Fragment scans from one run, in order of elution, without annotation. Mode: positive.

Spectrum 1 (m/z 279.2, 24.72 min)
{205.9, 100}, {204.9, 50}, {149.0, 20}, {149.9, 10}, {202.1, 6}, {201.0, 5}, {168.1, 2}, {166.9, 2}

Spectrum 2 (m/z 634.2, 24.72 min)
{616.1, 100}, {536.2, 22}, {615.2, 17}, {407.3, 11}, {617.3, 10}, {408.2, 10}, {356.7, 9}, {375.0, 9}, {376.0, 8}, {598.3, 8}, {390.0, 7}, {535.1, 7}, {389.0, 6}, {505.1, 6}, {333.2, 5}, {433.3, 5}, {491.2, 5}, {546.1, 4}, {327.1, 4}, {334.3, 4}, {338.2, 4}, {283.1, 4}, {352.4, 4}, {287.0, 4}, {559.1, 4}, {288.1, 4}, {542.3, 3}, {449.1, 3}, {464.9, 3}, {489.4, 3}, {271.0, 3}, {236.2, 3}, {573.3, 3}, {332.3, 3}, {579.0, 3}, {225.0, 3}

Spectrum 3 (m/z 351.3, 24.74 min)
{333.2, 100}, {259.2, 87}, {241.2, 26}, {161.0, 13}, {175.1, 6}, {243.2, 5}, {231.1, 5}, {147.1, 5}, {149.0, 4}, {163.2, 4}, {334.1, 3}, {216.9, 3}, {291.1, 3}, {280.9, 3}, {277.1, 3}, {261.2, 3}

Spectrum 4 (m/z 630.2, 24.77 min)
{612.0, 100}, {372.1, 19}, {410.3, 8}, {555.1, 7}, {330.4, 7}, {373.0, 6}, {386.2, 6}, {249.1, 6}, {458.0, 6}, {459.3, 6}, {328.1, 5}, {462.4, 5}, {611.2, 4}, {586.3, 4}, {553.1, 4}, {547.5, 4}, {240.5, 4}, {550.1, 4}, {621.8, 3}, {449.7, 3}, {324.1, 3}, {587.3, 3}, {564.3, 3}, {493.0, 3}, {333.2, 3}, {526.8, 3}, {402.2, 3}, {518.4, 3}, {195.2, 3}, {473.3, 3}, {369.7, 3}, {483.0, 3}, {463.7, 2}, {489.9, 2}, {398.0, 2}

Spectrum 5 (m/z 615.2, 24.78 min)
{315.1, 100}, {316.2, 78}, {597.2, 48}, {389.2, 33}, {598.4, 32}, {264.9, 28}, {555.0, 18}, {360.9, 11}, {513.1, 9}, {579.2, 8}, {599.3, 8}, {486.9, 7}, {557.1, 7}, {230.0, 7}, {389.9, 6}, {577.4, 6}, {527.2, 6}, {459.8, 6}, {584.4, 5}, {556.1, 5}, {390.5, 5}, {347.0, 5}, {359.1, 5}, {461.2, 4}, {356.0, 4}, {555.5, 4}, {418.3, 4}, {387.0, 3}, {228.8, 3}, {317.2, 3}, {246.9, 3}, {376.7, 3}, {248.0, 3}, {246.2, 3}, {469.5, 3}, {561.1, 3}

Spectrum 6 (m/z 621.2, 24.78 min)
{271.0, 100}, {273.0, 81}, {604.4, 39}, {289.1, 32}, {605.7, 30}, {605.0, 30}, {346.8, 26}, {563.4, 24}, {198.9, 21}, {271.9, 18}, {346.2, 18}, {267.2, 18}, {545.4, 17}, {585.3, 14}, {221.3, 12}, {419.9, 12}, {514.2, 11}, {565.1, 11}, {595.4, 9}, {527.1, 9}, {437.7, 9}, {498.6, 8}, {213.0, 8}, {603.5, 8}, {579.7, 8}, {314.9, 7}, {525.5, 7}, {566.0, 7}, {578.0, 7}, {421.0, 6}, {567.2, 6}, {362.3, 6}, {360.5, 6}, {301.2, 5}, {347.4, 5}, {541.6, 4}

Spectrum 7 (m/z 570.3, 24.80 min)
{316.9, 100}, {535.2, 31}, {326.9, 13}, {552.3, 9}, {235.2, 5}, {511.2, 4}, {553.0, 4}, {551.4, 3}

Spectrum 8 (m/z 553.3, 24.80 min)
{493.4, 100}, {532.6, 89}, {518.6, 85}, {328.1, 81}, {536.1, 66}, {553.3, 56}, {229.3, 46}, {536.8, 42}, {496.5, 36}, {494.4, 30}, {331.3, 29}, {287.0, 26}, {433.0, 24}, {417.6, 23}, {251.1, 23}, {485.1, 21}, {525.4, 18}, {486.2, 18}, {497.6, 17}, {220.3, 14}, {281.4, 12}, {481.1, 12}, {464.2, 12}, {367.3, 11}, {547.4, 11}, {227.8, 11}, {448.3, 11}, {218.1, 10}, {244.0, 8}, {301.4, 8}, {498.5, 7}, {394.0, 6}, {537.6, 6}, {283.9, 5}, {259.0, 5}, {368.8, 4}

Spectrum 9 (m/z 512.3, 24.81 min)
{268.3, 100}, {495.1, 99}, {244.8, 87}, {431.3, 81}, {468.8, 80}, {466.3, 72}, {410.2, 67}, {494.4, 63}, {483.3, 53}, {346.5, 49}, {415.6, 39}, {408.4, 36}, {320.2, 31}, {266.2, 26}, {366.2, 22}, {477.3, 18}, {454.8, 18}, {358.0, 18}, {440.4, 16}, {390.2, 16}, {230.9, 14}, {413.3, 13}, {416.4, 13}, {299.1, 13}, {407.0, 12}, {345.3, 12}, {476.2, 11}, {493.5, 10}, {390.8, 5}, {189.1, 5}, {184.2, 5}

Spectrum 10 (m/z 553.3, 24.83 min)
{535.2, 100}, {327.1, 34}, {493.3, 30}, {235.3, 29}, {492.5, 19}, {309.3, 13}, {518.6, 9}, {215.0, 9}, {491.4, 8}, {392.4, 7}, {534.2, 6}, {217.3, 6}, {495.4, 5}, {468.2, 5}, {537.0, 5}, {481.4, 4}, {553.2, 4}, {199.1, 4}, {326.5, 4}, {365.3, 3}, {264.8, 3}, {543.7, 3}, {466.1, 3}, {319.0, 3}, {426.4, 3}, {464.4, 3}, {522.1, 2}, {189.1, 2}, {343.2, 2}, {447.2, 2}, {408.8, 2}, {434.0, 2}, {371.0, 2}

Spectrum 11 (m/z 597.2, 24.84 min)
{271.1, 100}, {579.2, 45}, {345.1, 31}, {272.1, 23}, {561.2, 22}, {562.1, 18}, {580.1, 17}, {597.4, 15}, {515.4, 13}, {565.2, 11}, {288.9, 10}, {431.1, 10}, {297.2, 7}, {552.3, 7}, {513.5, 6}, {346.3, 6}, {473.3, 6}, {510.3, 6}, {514.4, 6}, {447.3, 5}, {587.7, 5}, {470.4, 5}, {562.6, 5}, {243.5, 4}, {334.1, 4}, {339.0, 3}, {210.8, 3}, {435.0, 3}, {523.4, 3}

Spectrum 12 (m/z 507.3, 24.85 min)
{421.2, 100}, {381.3, 81}, {507.3, 66}, {243.1, 17}, {422.1, 12}, {489.4, 12}, {382.5, 11}, {464.3, 11}, {371.5, 9}, {155.1, 8}, {488.4, 7}, {287.4, 7}, {449.3, 6}, {379.1, 6}, {256.9, 6}, {461.8, 5}, {311.3, 5}, {317.0, 5}, {429.6, 4}, {199.1, 4}, {439.1, 4}, {282.3, 4}, {288.2, 4}, {426.1, 4}, {200.1, 4}, {369.5, 3}, {366.2, 3}, {318.8, 3}, {193.1, 3}, {274.1, 3}, {471.2, 3}, {281.2, 3}, {259.1, 3}, {321.3, 2}, {453.2, 2}

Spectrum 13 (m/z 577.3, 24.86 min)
{559.3, 100}, {351.2, 50}, {259.2, 12}, {241.2, 10}, {333.2, 8}, {558.1, 5}, {523.2, 4}, {558.7, 4}, {505.3, 3}, {349.3, 2}, {350.2, 2}, {355.1, 2}

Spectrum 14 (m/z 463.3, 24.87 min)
{463.3, 100}, {337.2, 98}, {377.2, 37}, {199.1, 16}, {338.2, 14}, {380.5, 10}, {378.2, 9}, {311.9, 8}, {391.2, 7}, {186.0, 6}, {215.1, 5}, {445.1, 5}, {405.3, 4}, {444.4, 4}, {409.6, 3}, {243.0, 3}, {381.0, 2}, {427.2, 2}, {392.2, 2}, {286.3, 2}, {419.3, 2}

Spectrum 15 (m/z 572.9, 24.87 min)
{318.8, 100}, {317.0, 32}, {318.0, 16}, {555.3, 8}, {404.6, 5}, {319.4, 5}, {411.0, 5}, {537.3, 4}, {489.2, 4}, {525.5, 3}, {439.7, 3}, {477.4, 3}, {237.1, 2}, {362.2, 2}, {554.4, 2}, {188.1, 2}

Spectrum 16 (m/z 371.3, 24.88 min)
{259.0, 100}, {146.8, 82}, {128.9, 60}, {241.1, 35}, {110.9, 24}, {371.4, 24}, {353.2, 21}, {240.6, 11}, {325.2, 8}, {329.0, 8}, {258.3, 6}, {330.1, 5}, {284.1, 5}, {211.8, 4}, {354.3, 4}, {326.4, 4}, {353.8, 4}, {331.1, 4}, {132.9, 3}, {317.4, 3}, {187.8, 3}, {287.3, 3}, {243.3, 3}, {220.0, 3}, {293.3, 3}, {227.3, 3}, {311.3, 3}, {121.2, 2}, {249.0, 2}, {246.3, 2}

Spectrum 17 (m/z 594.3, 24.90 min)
{559.2, 100}, {577.1, 99}, {409.1, 15}, {351.4, 14}, {485.1, 13}, {451.6, 12}, {258.9, 11}, {217.2, 9}, {535.7, 9}, {241.2, 8}, {261.3, 8}, {293.4, 8}, {227.0, 8}, {294.8, 7}, {408.6, 7}, {512.5, 7}, {393.2, 7}, {213.1, 6}, {548.4, 6}, {511.3, 6}, {545.5, 6}, {513.0, 6}, {234.9, 6}, {411.3, 5}, {480.6, 5}, {317.0, 5}, {575.4, 5}, {423.1, 4}, {237.3, 4}, {398.0, 4}, {473.5, 4}, {289.2, 4}, {479.5, 4}, {270.9, 4}, {371.1, 4}, {372.0, 4}

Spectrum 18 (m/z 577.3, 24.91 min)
{560.3, 100}, {559.2, 79}, {351.2, 55}, {352.2, 37}, {259.3, 22}, {241.3, 18}, {260.3, 14}, {496.5, 11}, {350.2, 10}, {242.1, 8}, {329.2, 6}, {517.4, 6}, {549.5, 6}, {277.1, 6}, {518.0, 5}, {413.0, 5}, {541.6, 5}, {366.2, 4}, {263.2, 4}, {473.3, 4}, {540.7, 4}, {480.7, 4}, {296.3, 4}, {376.4, 4}, {519.6, 3}, {175.1, 3}, {492.2, 3}, {506.4, 3}, {542.8, 3}, {333.3, 3}, {502.7, 3}, {343.2, 3}, {334.2, 3}, {453.2, 3}, {500.2, 3}, {173.3, 3}

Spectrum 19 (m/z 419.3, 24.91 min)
{293.1, 100}, {419.4, 40}, {333.2, 24}, {170.9, 12}, {401.1, 10}, {294.3, 10}, {155.0, 6}, {292.3, 4}, {334.3, 4}, {187.3, 4}, {312.1, 3}, {361.1, 3}, {347.2, 3}, {402.1, 3}, {285.1, 2}, {351.4, 2}, {255.3, 2}

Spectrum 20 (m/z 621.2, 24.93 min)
{271.1, 100}, {621.1, 90}, {345.1, 44}, {585.3, 23}, {253.1, 21}, {604.3, 20}, {603.2, 18}, {602.4, 15}, {289.1, 15}, {580.1, 14}, {515.3, 14}, {539.9, 14}, {539.4, 13}, {473.3, 13}, {529.1, 12}, {277.1, 11}, {582.8, 10}, {418.2, 9}, {199.0, 8}, {538.4, 8}, {228.8, 8}, {507.3, 7}, {469.3, 7}, {586.4, 7}, {263.2, 7}, {287.1, 7}, {445.5, 6}, {477.7, 6}, {513.2, 6}, {265.2, 6}, {577.5, 5}, {273.2, 5}, {210.7, 5}, {272.2, 5}, {546.2, 5}, {576.4, 5}

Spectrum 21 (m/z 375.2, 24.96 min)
{375.4, 100}, {249.1, 81}, {213.1, 12}, {357.2, 11}, {292.2, 9}, {330.0, 9}, {235.2, 9}, {311.3, 7}, {334.2, 6}, {155.8, 6}, {358.0, 5}, {360.7, 5}, {243.1, 5}, {215.4, 5}, {315.1, 5}, {318.1, 5}, {239.3, 5}, {261.3, 5}, {331.8, 5}, {295.4, 4}, {259.5, 4}, {218.3, 4}, {346.2, 3}, {304.2, 3}, {253.1, 3}, {256.8, 3}, {331.3, 3}, {254.2, 3}, {307.1, 2}, {301.1, 2}, {356.0, 2}, {299.3, 2}, {132.9, 2}, {131.0, 2}, {211.1, 2}, {303.3, 2}

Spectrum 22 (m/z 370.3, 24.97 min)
{227.0, 100}, {352.9, 55}, {370.4, 18}, {328.2, 12}, {353.4, 5}, {351.9, 3}, {327.2, 3}, {259.0, 3}

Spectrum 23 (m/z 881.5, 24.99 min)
{881.5, 100}, {837.4, 16}, {539.4, 7}, {819.6, 4}, {781.4, 3}, {541.3, 3}, {839.3, 3}, {639.5, 2}, {511.4, 2}, {853.2, 2}, {409.3, 2}, {687.6, 1}, {613.2, 1}, {597.5, 1}, {667.1, 1}, {863.1, 1}, {807.5, 1}, {569.5, 1}, {769.3, 1}, {492.5, 1}, {821.9, 1}, {864.6, 1}

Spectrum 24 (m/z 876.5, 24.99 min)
{841.1, 100}, {876.2, 85}, {841.7, 72}, {823.3, 43}, {805.6, 38}, {559.3, 32}, {805.0, 25}, {787.5, 19}, {797.9, 16}, {794.2, 16}, {759.6, 12}, {400.3, 12}, {840.5, 11}, {447.9, 5}, {671.6, 4}, {799.0, 2}

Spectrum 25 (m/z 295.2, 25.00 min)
{277.1, 100}, {217.0, 95}, {295.3, 85}, {245.3, 49}, {159.1, 44}, {227.0, 37}, {201.1, 32}, {187.0, 31}, {213.1, 31}, {203.0, 30}, {135.0, 29}, {280.1, 23}, {252.3, 21}, {219.2, 21}, {254.3, 20}, {285.3, 19}, {253.0, 18}, {189.4, 18}, {175.1, 17}, {279.4, 16}, {267.1, 15}, {147.1, 12}, {274.7, 12}, {161.1, 12}, {235.3, 12}, {149.1, 11}, {163.2, 10}, {171.1, 9}, {253.6, 9}, {105.0, 9}, {218.2, 8}, {207.2, 8}, {211.1, 8}, {210.0, 8}, {205.2, 7}, {259.2, 7}

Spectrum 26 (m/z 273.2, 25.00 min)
{242.1, 100}, {200.0, 41}, {167.9, 27}, {260.1, 17}, {199.1, 11}, {241.1, 10}, {218.0, 5}, {256.2, 4}, {186.2, 4}, {257.2, 3}, {246.3, 3}, {219.1, 2}, {192.4, 2}, {228.0, 2}, {215.2, 2}

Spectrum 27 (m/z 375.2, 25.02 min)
{375.2, 100}, {249.0, 78}, {250.1, 11}, {248.2, 6}, {294.3, 5}, {334.0, 4}, {263.2, 3}, {358.1, 3}, {361.4, 2}, {330.2, 2}, {332.2, 2}, {330.9, 2}, {359.3, 2}, {316.2, 2}, {348.1, 2}, {253.1, 2}, {358.7, 2}, {320.4, 2}, {278.0, 2}, {214.1, 2}, {251.2, 2}, {291.3, 2}

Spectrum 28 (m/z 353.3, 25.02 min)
{227.1, 100}, {335.3, 70}, {353.1, 39}, {272.3, 25}, {216.9, 20}, {309.5, 17}, {310.1, 16}, {295.3, 13}, {336.5, 12}, {353.7, 12}, {307.1, 12}, {191.2, 11}, {292.6, 11}, {280.9, 11}, {271.3, 10}, {302.9, 10}, {256.3, 9}, {311.8, 9}, {121.0, 8}, {290.9, 8}, {202.9, 8}, {311.0, 7}, {215.0, 7}, {267.3, 7}, {269.2, 6}, {243.2, 6}, {255.2, 6}, {334.2, 6}, {324.8, 6}, {273.2, 6}, {181.1, 5}, {186.9, 5}, {318.0, 5}, {117.9, 5}, {268.3, 5}, {275.3, 5}

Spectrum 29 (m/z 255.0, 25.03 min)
{87.9, 100}, {237.1, 32}, {255.2, 30}, {214.2, 21}, {130.2, 20}, {227.3, 16}, {173.2, 15}, {223.2, 13}, {171.0, 11}, {185.2, 11}, {163.2, 10}, {213.2, 10}, {199.2, 10}, {236.3, 10}, {196.9, 9}, {238.8, 8}, {100.0, 8}, {149.1, 8}, {170.0, 7}, {172.2, 7}, {209.2, 6}, {212.4, 5}, {205.4, 5}, {211.1, 5}, {194.8, 5}, {219.2, 5}, {133.1, 5}, {234.3, 4}, {243.1, 4}, {207.9, 4}, {226.2, 4}, {147.0, 3}, {127.1, 3}, {166.8, 3}, {177.8, 3}, {197.9, 3}

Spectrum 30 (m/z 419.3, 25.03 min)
{293.1, 100}, {294.2, 38}, {419.3, 29}, {171.0, 17}, {333.1, 12}, {365.2, 8}, {402.2, 8}, {334.3, 6}, {172.1, 5}, {155.0, 5}, {361.3, 5}, {403.1, 4}, {142.0, 4}, {126.8, 3}, {224.2, 3}, {362.4, 3}, {337.4, 3}, {405.2, 3}, {277.1, 2}

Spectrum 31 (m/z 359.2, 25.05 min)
{359.2, 100}, {317.9, 28}, {341.0, 27}, {233.2, 15}, {341.5, 10}, {331.3, 7}, {277.3, 7}, {276.0, 7}, {317.0, 6}, {278.2, 6}, {304.3, 5}, {234.9, 4}, {299.2, 4}, {328.3, 4}, {319.1, 3}, {254.1, 3}, {326.2, 3}, {340.4, 3}, {286.3, 3}, {287.3, 3}, {178.9, 3}, {232.3, 3}, {303.1, 3}, {185.2, 3}, {171.2, 3}, {200.1, 3}, {267.2, 3}, {311.8, 3}, {261.1, 2}, {342.1, 2}, {316.3, 2}, {197.0, 2}, {329.2, 2}, {251.5, 2}, {108.8, 2}, {246.4, 2}

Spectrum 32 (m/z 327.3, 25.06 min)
{327.2, 100}, {309.2, 60}, {215.1, 27}, {232.9, 20}, {229.1, 7}, {228.2, 6}, {235.0, 6}, {249.2, 5}, {227.4, 5}, {251.0, 4}, {143.1, 4}, {129.0, 4}, {153.1, 3}, {245.2, 3}, {271.2, 3}, {265.3, 3}, {183.9, 3}, {109.0, 3}, {171.3, 3}, {267.2, 2}, {283.2, 2}, {253.2, 2}, {202.1, 2}, {299.0, 2}, {247.1, 2}, {285.9, 2}, {295.2, 2}, {97.0, 2}, {235.6, 2}, {310.2, 2}, {149.0, 2}, {174.9, 2}, {135.1, 2}, {285.3, 1}, {137.3, 1}, {132.9, 1}

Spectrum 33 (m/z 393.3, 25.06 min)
{393.2, 100}, {375.1, 65}, {205.0, 29}, {281.2, 25}, {351.3, 24}, {217.0, 23}, {207.0, 23}, {149.0, 22}, {150.0, 20}, {291.2, 16}, {378.4, 14}, {361.1, 14}, {365.0, 11}, {257.2, 11}, {173.1, 10}, {215.3, 9}, {343.7, 9}, {151.0, 9}, {167.0, 8}, {283.2, 8}, {287.9, 7}, {311.7, 7}, {357.1, 6}, {348.0, 6}, {301.4, 5}, {349.8, 5}, {237.1, 5}, {145.2, 4}, {307.1, 4}, {262.1, 4}, {267.0, 4}, {200.3, 4}, {168.1, 3}, {376.3, 3}, {263.1, 3}, {312.6, 3}

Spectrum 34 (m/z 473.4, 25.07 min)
{431.1, 100}, {413.3, 70}, {473.5, 30}, {311.1, 29}, {455.3, 10}, {430.3, 8}, {456.4, 6}, {432.4, 5}, {217.8, 5}, {313.2, 4}, {454.6, 4}, {436.9, 4}, {386.5, 4}, {358.1, 4}, {455.9, 4}, {453.8, 4}, {306.3, 3}, {427.9, 3}, {295.2, 3}, {225.1, 3}, {391.2, 3}, {465.0, 2}, {409.1, 2}, {405.0, 2}

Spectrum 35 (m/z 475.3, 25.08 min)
{475.3, 100}, {433.4, 16}, {457.1, 15}, {414.3, 10}, {415.4, 6}, {432.1, 5}, {438.8, 4}, {456.4, 3}, {315.1, 3}, {402.9, 2}, {457.9, 2}, {163.2, 2}, {335.2, 2}, {432.9, 2}, {429.9, 1}, {365.2, 1}, {401.0, 1}, {406.4, 1}, {233.4, 1}, {440.0, 1}, {391.0, 1}, {382.1, 1}, {301.1, 1}, {140.0, 1}, {454.1, 1}, {322.3, 1}, {197.0, 1}, {316.8, 1}, {439.5, 1}, {324.2, 1}, {407.3, 1}, {383.1, 1}, {447.9, 1}, {412.4, 1}, {443.2, 1}, {317.4, 1}

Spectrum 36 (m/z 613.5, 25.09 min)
{595.4, 100}, {495.4, 48}, {526.0, 31}, {553.4, 27}, {428.1, 24}, {532.4, 22}, {430.8, 22}, {359.1, 20}, {586.7, 19}, {319.2, 19}, {554.5, 18}, {311.0, 18}, {575.4, 17}, {568.0, 17}, {596.3, 16}, {512.6, 16}, {407.2, 15}, {433.5, 14}, {417.2, 14}, {247.3, 14}, {369.2, 13}, {510.5, 12}, {551.4, 11}, {537.5, 11}, {446.0, 11}, {490.5, 8}, {312.0, 8}, {497.2, 6}, {284.2, 6}, {576.9, 5}, {533.3, 5}, {367.3, 5}, {586.0, 4}, {339.4, 2}

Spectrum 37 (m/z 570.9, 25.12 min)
{316.9, 100}, {535.2, 56}, {553.2, 27}, {327.0, 22}, {235.2, 11}, {217.3, 4}, {227.1, 3}, {308.8, 3}, {533.3, 3}, {390.1, 2}, {554.2, 2}, {419.3, 2}, {497.5, 2}, {328.4, 2}, {310.5, 2}, {452.2, 2}

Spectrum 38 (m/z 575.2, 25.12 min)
{557.2, 100}, {349.2, 80}, {558.2, 75}, {350.2, 30}, {575.6, 8}, {546.3, 8}, {559.2, 6}, {361.4, 5}, {470.1, 4}, {539.1, 4}, {540.4, 4}, {516.4, 4}, {541.2, 4}, {538.1, 3}, {477.5, 3}, {398.4, 3}, {321.1, 3}, {517.8, 2}, {319.0, 2}, {411.4, 2}, {491.7, 2}, {320.4, 2}, {272.3, 2}, {417.1, 2}, {371.4, 2}

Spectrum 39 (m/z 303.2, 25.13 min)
{285.2, 100}, {303.1, 26}, {286.2, 6}, {247.2, 4}, {109.1, 3}, {273.0, 3}, {260.1, 3}, {234.8, 2}, {262.2, 2}

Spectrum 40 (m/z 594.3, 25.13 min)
{512.6, 100}, {560.1, 99}, {576.5, 79}, {577.5, 69}, {537.4, 64}, {377.6, 47}, {491.2, 44}, {553.5, 43}, {352.4, 37}, {285.9, 34}, {528.2, 30}, {535.1, 24}, {254.0, 23}, {550.4, 22}, {243.1, 22}, {351.2, 20}, {426.2, 19}, {192.0, 19}, {513.5, 17}, {411.2, 17}, {536.1, 17}, {431.0, 16}, {495.0, 16}, {242.2, 14}, {509.2, 14}, {212.3, 14}, {455.1, 13}, {556.9, 12}, {345.2, 11}, {428.1, 11}, {494.2, 10}, {260.0, 10}, {420.2, 10}, {449.2, 9}, {287.3, 7}, {334.6, 6}

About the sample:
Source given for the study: sea water
Mass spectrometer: TSQ Vantage (Thermo Scientific)
Material: surface seawater
Setting: coastal bay, surface water
Method: reverse phase LC, TSQ Vantage SRM, ESI
Dataset: MetaboLights MTBLS293 - GNPS Metabolites from surface seawater collected in Narragansett Bay
Tags: sea water
